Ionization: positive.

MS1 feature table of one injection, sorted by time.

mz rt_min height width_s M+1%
387.128 20.21 2.6e4 8 -
339.100 20.21 2.0e4 10 -
626.278 20.24 8.9e3 41 -
540.946 20.28 4.8e4 192 -
610.273 20.28 1.6e4 18 -
495.114 20.28 1.6e4 57 -
380.037 20.28 1.5e4 88 -
198.185 20.28 1.2e4 16 -
391.284 20.28 9.6e3 14 -
811.401 20.32 3.4e4 19 -
834.407 20.35 1.0e4 108 -
810.453 20.38 1.3e4 164 -
189.015 20.38 1.2e4 39 -
369.117 20.41 3.3e4 8 -
249.206 20.41 1.5e4 21 -
1495.819 20.41 1.3e4 57 -
198.185 20.41 9.5e3 12 -
531.170 20.44 2.7e4 10 -
381.035 20.44 2.6e4 37 -
341.134 20.47 2.7e4 10 -
496.105 20.47 2.2e4 9 -
251.087 20.47 1.7e4 7 -
495.113 20.47 1.5e4 23 -
309.997 20.47 1.2e4 21 -
818.397 20.47 8.8e3 18 -
251.083 20.52 3.9e4 9 -
541.280 20.52 1.5e4 73 -
224.185 20.55 1.5e4 21 -
324.207 20.55 1.1e4 69 -
640.286 20.55 1.0e4 38 -
455.095 20.55 8.6e3 8 -
834.908 20.62 9.4e3 25 -
198.185 20.65 1.4e4 44 -
294.264 20.65 1.2e4 44 -
236.186 20.65 1.0e4 23 -
142.097 20.65 9.0e3 20 -
199.029 20.68 1.1e4 28 -
1104.704 20.68 1.0e4 36 -
855.255 20.76 2.9e4 7 -
822.317 20.79 1.7e4 7 -
418.018 20.79 1.7e4 8 -
610.295 20.91 1.4e4 28 -
1121.730 20.91 1.2e4 105 -
199.029 20.91 1.2e4 34 -
437.145 20.99 4.0e4 12 -
382.029 20.99 2.2e4 41 -
142.097 20.99 8.7e3 30 -
266.232 21.05 4.2e4 53 16
839.243 21.05 3.0e4 8 -
839.216 21.05 2.7e4 6 -
224.185 21.05 1.7e4 32 -
495.114 21.05 1.5e4 22 -
1110.365 21.12 4.8e4 8 43
551.853 21.12 1.6e4 67 -
812.419 21.12 1.2e4 61 -
573.192 21.15 4.3e4 9 -
556.166 21.15 3.2e4 11 -
308.000 21.15 1.5e4 67 -
379.029 21.15 1.1e4 175 -
202.089 21.19 3.0e4 9 -
391.284 21.19 8.8e3 25 -
559.363 21.23 9.7e3 46 -
188.016 21.26 1.8e4 84 -
610.274 21.26 1.8e4 50 -
737.228 21.29 5.8e4 9 46
266.232 21.33 3.9e4 36 -
624.268 21.33 3.4e4 8 -
541.281 21.33 1.8e4 71 -
381.035 21.36 2.5e4 14 23
142.097 21.36 1.3e4 23 -
198.185 21.36 1.1e4 14 -
188.021 21.36 9.7e3 50 -
117.590 21.36 9.4e3 34 -
469.353 21.39 5.2e4 119 -
726.359 21.39 2.0e4 89 -
189.018 21.47 1.1e4 55 -
1104.704 21.47 1.0e4 41 -
405.209 21.53 9.6e3 91 -
212.118 21.63 2.0e4 9 -
405.196 21.63 1.3e4 87 -
309.997 21.63 1.2e4 20 -
446.291 21.66 1.7e4 12 -
833.517 21.66 1.1e4 55 -
117.590 21.66 9.2e3 39 -
249.206 21.74 1.5e4 48 -
224.185 21.74 1.4e4 10 -
758.250 21.77 2.4e4 6 -
188.019 21.77 1.7e4 77 -
1139.651 21.83 2.1e4 95 -
198.185 21.83 1.4e4 14 -
224.185 21.90 1.7e4 14 -
199.029 21.90 1.0e4 18 -
324.207 21.90 1.0e4 63 -
266.232 21.94 4.8e4 90 -
382.029 21.94 1.9e4 16 -
308.000 21.98 1.4e4 14 -
811.903 21.98 1.1e4 14 -
117.589 21.98 1.0e4 66 -
1146.753 22.04 2.5e4 117 -
189.017 22.04 1.1e4 55 -
